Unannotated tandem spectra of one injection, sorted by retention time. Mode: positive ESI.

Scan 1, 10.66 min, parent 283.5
283.4/100
269.4/38
265.4/65
251.4/29
223.4/14
195.4/20
181.3/17
149.2/26
121.2/13
121.2/13
111.2/18
109.2/13
107.2/11
95.2/17
93.2/10
81.2/12

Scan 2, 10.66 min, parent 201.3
201.4/7
201.3/12
201.3/93
201.3/7
186.3/100
171.3/11
159.3/11
146.9/4
143.2/7
137.3/8
136.1/3
132.1/3
132.0/2
123.2/9
123.2/10
119.2/12
101.9/2
95.2/20
81.2/23
67.1/7
55.1/8

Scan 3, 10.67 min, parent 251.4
221.4/100
203.3/25
198.3/20
185.3/13
175.3/21
137.2/17
133.2/22
121.2/17
119.2/22
107.2/17
97.2/20
95.2/25
95.1/40
93.2/22
81.2/22
67.1/13

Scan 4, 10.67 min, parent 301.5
301.6/69
301.6/35
301.5/25
269.4/100
253.4/22
251.4/79
223.4/35
207.4/24
195.4/33
189.4/89
181.3/23
121.2/24
111.2/36
109.2/31
95.2/44
85.1/8
81.2/27

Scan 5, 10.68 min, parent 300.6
300.6/100
300.6/40
269.4/29
251.4/25
244.5/31
241.4/6
223.4/8
195.4/10
181.3/7
121.2/6
111.2/9
109.2/6
95.2/8
81.2/7
62.1/11
57.1/8

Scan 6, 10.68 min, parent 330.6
330.6/15
313.5/12
313.5/10
282.5/15
281.5/100
264.4/10
263.4/90
245.4/22
235.4/26
217.4/11
207.3/12
199.3/10
133.2/8
123.2/5
121.2/11
107.2/9
99.1/12
95.2/10

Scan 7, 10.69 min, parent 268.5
268.5/100
255.4/7
251.4/14
237.4/16
219.4/13
208.4/7
195.3/10
191.3/10
121.2/7
111.2/13
109.2/8
107.2/9
95.2/13
93.2/7
81.2/15
57.1/8

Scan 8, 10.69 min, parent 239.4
239.4/100
221.4/25
211.4/51
207.3/60
189.3/22
179.3/50
175.3/17
161.3/28
139.2/17
121.2/22
119.2/24
95.2/22
95.1/17
93.2/18
81.2/22
57.1/51
55.1/3

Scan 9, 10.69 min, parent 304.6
304.6/100
304.6/8
287.4/5
255.4/9
245.4/6
245.4/6
241.4/5
223.4/10
212.4/14
209.4/8
177.3/7
159.3/6
136.2/31
115.2/3
113.2/7
91.1/45
72.2/5

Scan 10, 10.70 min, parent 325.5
293.5/34
275.5/35
275.4/46
247.4/27
243.4/47
225.4/37
215.4/100
197.3/37
149.2/24
137.2/35
131.2/31
121.2/25
119.2/30
107.2/27
95.2/31
81.2/24

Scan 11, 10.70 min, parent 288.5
288.6/12
288.6/3
240.4/5
239.4/100
221.4/6
211.4/38
203.3/3
193.4/3
175.3/6
139.2/6
121.2/6
119.2/3
109.2/3
95.2/3
81.2/3
57.1/8

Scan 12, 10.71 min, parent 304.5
304.6/100
255.4/35
241.4/47
223.4/39
212.4/12
209.4/12
205.3/17
195.3/11
177.3/19
159.3/14
153.3/20
136.2/24
135.3/9
115.2/4
113.2/16
91.1/39
81.2/9

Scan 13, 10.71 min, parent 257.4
243.4/10
239.4/31
225.4/9
216.3/12
207.3/100
189.3/27
179.3/62
161.3/45
147.3/15
133.2/9
123.2/8
119.2/14
107.2/6
105.2/11
104.1/8
95.2/12
81.2/10

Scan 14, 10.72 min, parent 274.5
274.5/31
274.5/13
257.4/15
243.4/14
239.4/54
225.4/11
211.4/7
207.3/100
189.3/20
179.3/45
161.3/34
147.3/9
133.2/6
119.2/8
105.2/5
95.2/6

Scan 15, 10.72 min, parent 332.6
297.5/26
283.5/18
265.4/44
251.4/100
247.4/21
237.4/38
219.4/80
201.4/76
191.3/19
153.2/19
139.2/34
135.3/27
121.2/27
109.2/34
95.2/45
81.2/37

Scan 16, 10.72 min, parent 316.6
316.7/1
316.7/1
316.6/100
298.6/1
106.2/21
88.2/11
85.2/2
71.2/3
70.1/4

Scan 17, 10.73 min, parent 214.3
214.5/4
214.3/52
102.1/100
71.2/18
57.1/32

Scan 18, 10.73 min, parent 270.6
241.4/7
240.4/6
240.4/27
237.4/12
222.4/19
219.4/6
213.3/10
173.5/13
163.3/6
121.2/6
119.2/6
85.2/21
81.2/6
71.2/48
62.1/100
57.1/68

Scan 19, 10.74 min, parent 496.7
496.9/5
496.7/5
496.7/4
496.7/100
480.7/5
479.7/9
479.7/20
461.7/11
461.7/16
447.7/9
447.6/26
447.6/5
443.7/3
433.7/4
429.7/8
429.6/15
419.6/9
415.6/8
406.5/14
405.6/5
405.5/38
401.6/9
397.6/6
387.6/8
369.5/10
363.4/7
355.5/5
289.4/18
288.4/97
274.3/12
273.3/81
173.5/9
91.1/7

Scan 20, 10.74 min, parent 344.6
344.7/6
327.5/10
309.5/19
295.5/28
278.5/16
277.5/100
259.4/13
249.4/31
235.4/12
231.4/13
213.4/11
137.2/9
121.2/12
109.2/14
109.2/22
95.2/12
95.1/29

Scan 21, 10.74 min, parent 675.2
675.2/36
675.1/11
659.1/11
658.1/15
657.9/4
594.8/4
483.8/5
367.6/4
349.6/4
291.5/14
285.3/3
272.6/6
240.9/3
239.2/3
234.4/6
233.4/35
197.2/3
189.3/4
176.3/8
175.3/67
173.5/19
158.3/4
157.9/3
143.2/3
118.2/5
117.2/100
115.2/13
101.2/4
99.2/6

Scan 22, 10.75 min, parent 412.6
395.6/58
377.6/57
363.5/100
363.5/33
349.5/29
345.5/47
335.5/49
331.5/45
321.5/33
317.5/32
303.5/39
303.4/34
285.4/38
275.4/35
257.4/35
243.4/33

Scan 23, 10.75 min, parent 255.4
241.4/66
223.4/34
214.3/29
205.3/40
195.3/12
187.3/14
177.3/31
163.3/12
153.3/100
135.3/18
125.2/19
113.2/17
102.1/23
97.2/24
93.2/14
83.1/12
81.2/15
55.1/6

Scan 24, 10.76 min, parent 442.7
442.8/16
442.8/19
442.7/15
425.6/44
407.6/44
393.6/100
393.5/22
375.6/62
365.6/23
361.5/33
347.5/30
343.5/28
333.5/39
315.5/33
301.4/30
287.4/23
287.4/24
273.4/21
173.5/24

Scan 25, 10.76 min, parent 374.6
374.7/24
343.5/30
325.5/54
325.5/37
315.5/26
307.5/100
307.5/26
293.5/65
289.5/55
279.5/52
275.4/26
261.4/35
247.4/96
211.4/24
129.2/29
95.2/32
93.2/24

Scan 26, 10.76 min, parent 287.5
255.4/8
241.4/100
239.4/7
223.4/32
205.3/35
195.3/9
187.3/10
177.3/21
163.3/8
159.3/9
153.3/56
135.3/10
125.2/9
115.2/2
113.2/9
97.2/15
81.2/7

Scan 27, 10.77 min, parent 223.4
223.4/63
223.3/21
205.3/49
187.3/26
183.2/14
177.3/19
163.3/25
160.1/20
156.1/6
155.1/17
153.3/23
145.2/15
142.1/57
132.1/17
125.2/40
114.1/100
113.2/17
113.1/5
107.2/14
98.1/10
97.2/26
97.1/5
93.2/26
83.1/13
81.2/25
79.1/14
57.0/8
55.1/11

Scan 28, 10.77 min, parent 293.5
293.5/11
293.5/32
275.5/6
261.4/100
243.4/10
233.4/23
215.4/12
173.3/6
159.3/7
149.2/21
125.2/7
119.2/7
109.2/11
95.2/8
93.2/6
81.2/10

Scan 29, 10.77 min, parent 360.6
325.5/6
311.5/5
301.5/3
294.5/9
293.5/52
279.5/3
279.4/13
262.4/15
261.4/100
251.4/4
243.4/5
237.4/3
233.4/7
149.2/6
125.2/4
109.2/4

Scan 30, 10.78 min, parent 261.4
261.4/40
261.4/100
261.4/17
243.4/19
229.3/22
201.3/50
201.3/28
187.3/32
187.3/16
173.5/27
173.3/19
164.9/6
159.3/20
149.2/39
145.2/19
131.2/22
109.2/16

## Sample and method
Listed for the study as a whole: Synechococcus, environmental samples
MS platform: Orbitrap ID-X
Preparation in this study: Solid-phase extraction (PPL) of marine DOM and algal extracts; LC-MS/MS on Orbitrap ID-X, positive mode, data-dependent MS2.
Method: Orbitrap ID-X, positive mode, MS2
Extract: PPL solid-phase extraction
Data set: DOM Interlab-LCMS 2021 - lab13
Accession: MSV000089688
